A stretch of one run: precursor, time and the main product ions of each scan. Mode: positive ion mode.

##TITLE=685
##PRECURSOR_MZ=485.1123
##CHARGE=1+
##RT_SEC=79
# m/z, abundance
58.8958, 706
86.1225, 677
171.0919, 999
212.1894, 712
221.2812, 686
279.8873, 898
321.2514, 814

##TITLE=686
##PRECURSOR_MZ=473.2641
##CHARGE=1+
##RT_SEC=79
# m/z, abundance
59.0612, 999
152.1750, 659
213.9863, 636
222.8850, 660

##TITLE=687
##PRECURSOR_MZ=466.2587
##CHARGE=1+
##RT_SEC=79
# m/z, abundance
93.9297, 437
109.0937, 410
172.2049, 458
191.1068, 999
209.1167, 470

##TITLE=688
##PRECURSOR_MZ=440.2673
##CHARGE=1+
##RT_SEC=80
# m/z, abundance
68.2335, 758
90.3335, 859
132.1348, 887
250.0291, 909
253.3301, 999
403.8259, 927

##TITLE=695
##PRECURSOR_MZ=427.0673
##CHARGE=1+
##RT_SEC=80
# m/z, abundance
80.1147, 724
119.8387, 717
142.1394, 966
202.2501, 999
205.9098, 883
236.2606, 877
381.0731, 896
399.0851, 856

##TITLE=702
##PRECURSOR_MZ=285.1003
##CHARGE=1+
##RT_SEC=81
# m/z, abundance
69.0011, 50
87.9941, 53
116.0291, 61
121.8481, 55
132.0371, 55
176.9495, 59
225.0426, 999
225.0619, 565
227.0212, 144
227.0401, 923
229.0198, 72
261.0302, 89

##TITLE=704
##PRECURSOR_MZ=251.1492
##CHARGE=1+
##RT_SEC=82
# m/z, abundance
75.0449, 41
107.0495, 31
135.0806, 35
149.0451, 116
167.0555, 999
209.1026, 216
229.9994, 31

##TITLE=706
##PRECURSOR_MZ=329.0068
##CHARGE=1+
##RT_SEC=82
# m/z, abundance
104.9928, 999
156.8982, 86
227.0223, 140
247.0046, 130

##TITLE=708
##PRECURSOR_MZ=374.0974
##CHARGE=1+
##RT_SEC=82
# m/z, abundance
73.0474, 296
91.0581, 999
92.0574, 319
93.0549, 293
101.8779, 127
185.2001, 146
186.9620, 158
228.9629, 175
286.0059, 166
287.0070, 213
288.0078, 411
358.0675, 228

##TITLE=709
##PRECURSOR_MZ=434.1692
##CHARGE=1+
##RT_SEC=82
# m/z, abundance
64.4528, 782
77.6410, 796
80.1529, 745
144.2959, 972
151.8828, 999
212.4184, 925
292.2686, 919

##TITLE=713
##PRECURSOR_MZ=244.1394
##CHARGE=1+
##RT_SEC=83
# m/z, abundance
101.0090, 102
119.0192, 999
137.0296, 698
142.0351, 608
160.0455, 340
161.0660, 776
179.0765, 846
184.0819, 46
202.0922, 31

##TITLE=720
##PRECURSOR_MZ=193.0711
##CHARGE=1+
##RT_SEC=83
# m/z, abundance
64.0561, 290
74.0137, 318
85.0455, 303
169.0353, 448
169.0527, 999
171.0311, 387
179.8291, 321

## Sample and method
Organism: Homo sapiens
Instrument: Thermo Scientific Q Exactive Orbitrap
Method: lipidomics positive mode
Material: cerebrospinal fluid
Clinical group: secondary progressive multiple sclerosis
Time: 12 months after transplantation
Treatment: intracerebroventricular transplantation of allogeneic neural stem cells
Run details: time group: FU12
Dataset: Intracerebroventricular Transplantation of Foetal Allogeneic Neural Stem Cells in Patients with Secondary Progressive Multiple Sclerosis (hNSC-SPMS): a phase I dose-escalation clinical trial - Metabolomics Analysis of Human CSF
